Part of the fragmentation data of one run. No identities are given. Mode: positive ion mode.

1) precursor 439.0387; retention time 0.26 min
[96.9224,15%]
[98.9198,5%]
[365.1061,100%]
[366.1094,14%]
[367.1127,3%]
[381.0785,16%]

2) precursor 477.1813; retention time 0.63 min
[182.0335,3%]
[197.0420,4%]
[218.0683,6%]
[236.0836,6%]
[242.0997,4%]
[258.0732,100%]
[259.0765,10%]
[260.0728,7%]
[276.0756,51%]
[277.0793,6%]
[294.0849,18%]
[295.0901,4%]
[477.1796,17%]

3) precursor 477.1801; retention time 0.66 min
[197.0453,20%]
[236.0789,6%]
[242.1002,11%]
[243.1022,6%]
[255.1028,10%]
[258.0741,100%]
[259.0738,7%]
[260.0733,6%]
[276.0764,72%]
[277.0805,5%]
[294.0859,20%]
[347.1164,5%]
[477.1740,15%]

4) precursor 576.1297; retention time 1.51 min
[105.0346,6%]
[174.0204,3%]
[180.0657,6%]
[192.0331,15%]
[210.0428,29%]
[218.0142,10%]
[224.0315,4%]
[228.0547,28%]
[236.0245,27%]
[237.0306,3%]
[254.0353,88%]
[255.0402,9%]
[256.0390,4%]
[272.0447,39%]
[273.0502,4%]
[327.1008,32%]
[345.1142,35%]
[346.1159,7%]
[353.0846,4%]
[358.0597,4%]
[371.0879,13%]
[383.0809,4%]
[397.0701,37%]
[398.0739,8%]
[415.0820,100%]
[416.0856,19%]
[417.0881,6%]
[453.0294,3%]
[471.0347,3%]
[510.0550,3%]

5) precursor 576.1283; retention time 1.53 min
[105.0354,7%]
[174.0255,3%]
[180.0678,4%]
[192.0332,22%]
[210.0444,31%]
[218.0128,13%]
[224.0282,3%]
[228.0544,26%]
[236.0235,39%]
[237.0268,3%]
[254.0348,94%]
[255.0382,10%]
[272.0458,38%]
[273.0498,3%]
[309.0966,3%]
[327.1013,23%]
[328.1078,7%]
[345.1131,26%]
[346.1156,7%]
[353.0784,4%]
[358.0623,5%]
[371.0915,11%]
[376.0698,3%]
[383.0832,6%]
[397.0706,36%]
[398.0761,13%]
[415.0819,100%]
[416.0855,26%]
[417.0844,6%]
[453.0265,4%]

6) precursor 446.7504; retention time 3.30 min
[70.0651,10%]
[126.0567,12%]
[167.1182,9%]
[181.1147,45%]
[195.1119,64%]
[213.1235,32%]
[244.1395,15%]
[264.1667,9%]
[292.1661,42%]
[293.1687,12%]
[310.1764,7%]
[361.2204,20%]
[362.2349,8%]
[389.2186,100%]
[390.2217,23%]
[427.1499,5%]

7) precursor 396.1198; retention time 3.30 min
[195.1147,7%]
[243.0883,8%]
[305.1230,4%]
[393.2107,100%]
[394.2141,37%]

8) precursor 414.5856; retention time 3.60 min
[86.0975,7%]
[119.0503,4%]
[136.0752,7%]
[151.0067,13%]
[169.0169,25%]
[187.0284,58%]
[188.0298,3%]
[198.1259,3%]
[205.0389,100%]
[206.0453,5%]
[207.1498,18%]
[223.0484,3%]
[226.1190,6%]
[255.0654,6%]
[268.1404,4%]
[281.0699,7%]
[299.0813,24%]
[300.0851,4%]

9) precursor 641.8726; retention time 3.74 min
[70.0669,5%]
[129.1046,5%]
[147.0779,19%]
[173.1298,12%]
[201.1239,4%]
[216.0965,3%]
[227.1038,5%]
[244.1305,100%]
[245.1334,10%]
[398.2192,4%]
[503.2494,5%]

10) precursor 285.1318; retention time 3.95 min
[114.0673,8%]
[114.0948,9%]
[115.0554,9%]
[135.0439,9%]
[143.0482,9%]
[171.0438,5%]
[191.0504,5%]
[193.0804,8%]
[201.0548,38%]
[205.0388,5%]
[206.1682,5%]
[210.0705,6%]
[219.0585,13%]
[221.0736,6%]
[225.0928,7%]
[237.0711,65%]
[238.0735,6%]
[239.0784,8%]
[241.0487,6%]
[252.1742,12%]
[266.1881,6%]
[285.1330,100%]

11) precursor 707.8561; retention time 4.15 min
[120.0795,4%]
[171.1141,6%]
[182.1129,4%]
[216.1191,7%]
[217.1372,10%]
[221.1316,7%]
[223.1441,4%]
[245.1279,5%]
[246.1359,4%]
[247.0950,5%]
[249.1268,11%]
[251.1405,11%]
[269.0747,5%]
[269.1551,4%]
[277.0483,34%]
[278.0523,6%]
[279.1447,4%]
[281.0668,7%]
[299.0823,28%]
[317.0907,5%]
[326.1730,5%]
[351.2078,4%]
[471.2271,4%]
[481.1134,100%]
[482.1150,29%]
[487.1671,22%]
[488.1762,5%]
[499.7502,4%]
[505.1747,13%]
[532.7755,4%]
[584.8109,6%]
[585.3058,8%]
[585.8054,5%]
[599.8083,5%]
[677.3812,4%]
[681.3398,5%]

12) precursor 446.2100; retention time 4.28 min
[133.1032,3%]
[161.0974,6%]
[179.1097,5%]
[201.0392,3%]
[313.1620,6%]
[333.0815,100%]
[334.0849,12%]
[335.0927,10%]
[446.2105,58%]

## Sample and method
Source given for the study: food metagenome
Mass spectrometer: maXis
Extract: ethanol
Method: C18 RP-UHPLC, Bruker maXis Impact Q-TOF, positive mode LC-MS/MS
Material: food and beverage
Dataset: Global Foodomics dataset 3500
Accession: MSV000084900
